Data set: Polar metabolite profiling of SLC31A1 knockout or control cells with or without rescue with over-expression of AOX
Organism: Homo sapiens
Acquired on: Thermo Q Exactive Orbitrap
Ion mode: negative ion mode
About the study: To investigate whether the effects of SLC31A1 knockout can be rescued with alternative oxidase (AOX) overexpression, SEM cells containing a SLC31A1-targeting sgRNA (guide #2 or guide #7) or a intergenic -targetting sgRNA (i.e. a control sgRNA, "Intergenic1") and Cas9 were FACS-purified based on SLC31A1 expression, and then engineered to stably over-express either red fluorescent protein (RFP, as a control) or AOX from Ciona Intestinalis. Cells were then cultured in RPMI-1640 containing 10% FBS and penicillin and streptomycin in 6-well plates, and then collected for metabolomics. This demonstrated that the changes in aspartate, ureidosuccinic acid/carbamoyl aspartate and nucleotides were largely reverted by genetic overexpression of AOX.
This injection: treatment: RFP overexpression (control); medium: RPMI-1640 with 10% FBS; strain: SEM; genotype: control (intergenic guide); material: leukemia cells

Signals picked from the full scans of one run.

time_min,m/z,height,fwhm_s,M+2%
6.70,316.040,3.0e5,9,-
6.70,828.897,2.1e5,14,-
6.70,129.056,1.8e5,8,-
6.72,112.988,7.7e5,5,-
6.74,395.049,3.4e5,12,-
6.75,814.922,3.3e5,18,-
6.75,154.048,1.6e5,21,-
6.77,759.975,8.6e5,21,-
6.77,217.021,5.1e5,15,-
6.77,277.009,3.4e5,9,-
6.77,123.009,2.8e5,52,-
6.77,123.995,1.4e5,11,-
6.77,84.332,1.2e5,8,-
6.79,276.017,7.3e5,21,-
6.80,112.988,7.6e5,5,-
6.80,760.971,5.3e5,24,-
6.80,584.977,4.3e5,23,-
6.80,395.181,4.1e5,5,-
6.80,270.042,1.5e5,9,-
6.80,372.957,1.4e5,9,-
6.82,257.954,1.0e5,6,-
6.82,812.924,1.2e6,27,-
6.82,118.030,1.9e5,62,-
6.82,834.906,1.4e5,15,-
6.82,168.984,1.3e5,6,-
6.82,226.018,1.2e5,6,-
6.82,228.979,1.1e5,6,-
6.82,293.175,8.8e4,3,-
6.85,245.015,1.1e6,21,-
6.85,200.998,3.3e5,27,-
6.85,585.982,2.0e5,3,-
6.85,141.018,1.0e5,6,-
6.85,243.990,8.7e4,6,-
6.87,394.897,3.9e5,7,-
6.87,553.004,1.2e5,4,-
6.87,355.053,6.3e5,7,-
6.87,201.026,5.0e5,21,-
6.87,246.023,4.9e5,36,-
6.87,189.004,1.4e5,6,-
6.89,337.042,2.4e5,6,-
6.90,291.053,9.1e5,4,-
6.90,247.027,4.6e5,6,-
6.90,169.014,4.3e5,25,-
6.90,417.069,3.6e5,9,-
6.90,378.989,2.7e5,8,-
6.90,290.057,2.5e5,4,-
6.90,273.062,2.4e5,15,-
6.90,336.066,2.3e5,15,-
6.90,761.973,2.1e5,9,-
6.90,292.011,2.0e5,3,-
6.90,394.762,1.8e5,4,-
6.90,313.056,1.7e5,13,-
6.90,357.047,1.6e5,4,-
6.90,261.043,1.5e5,6,-
6.90,251.077,1.3e5,26,-
6.90,130.040,1.2e5,7,-
6.90,363.075,8.1e4,4,-
6.90,337.059,7.5e4,3,-
6.90,556.026,7.0e4,12,-
6.92,247.063,1.5e6,6,-
6.92,321.002,1.5e6,15,-
6.92,275.041,7.9e5,19,-
6.92,246.067,3.4e5,3,-
6.92,362.043,1.8e5,9,-
6.92,594.977,1.5e5,4,-
6.92,288.975,1.4e5,9,-
6.92,382.965,1.3e5,10,-
6.92,315.072,1.1e5,16,-
6.92,361.059,9.4e4,4,-
6.92,556.983,8.2e4,3,-
6.92,345.065,8.1e4,6,-
6.92,364.042,7.7e4,6,-
6.92,317.069,7.1e4,4,-
6.92,163.061,1.3e6,13,-
6.92,159.011,8.7e5,6,-
6.92,207.051,7.3e5,16,-
6.92,189.041,6.1e5,16,-
6.92,71.014,5.2e5,18,-
6.92,174.013,5.0e5,36,-
6.92,377.073,4.9e5,12,-
6.92,76.012,4.0e5,18,-
6.92,235.046,4.0e5,9,-
6.92,90.028,3.2e5,19,-
6.92,237.062,3.1e5,9,-
6.92,324.066,3.1e5,11,-
6.92,304.068,3.0e5,15,-
6.92,203.020,2.7e5,15,-
6.92,205.036,2.5e5,16,-
6.92,158.014,2.5e5,4,-
6.92,141.019,2.5e5,7,-
6.92,307.067,2.5e5,17,-
6.92,122.007,2.4e5,18,-
6.92,103.040,2.0e5,13,-
6.92,116.035,2.0e5,22,-
6.92,782.950,1.9e5,7,-
6.92,359.062,1.9e5,17,-
6.92,148.033,1.8e5,10,-
6.92,301.057,1.8e5,10,-
6.92,156.996,1.7e5,16,-
6.92,289.037,1.7e5,10,-
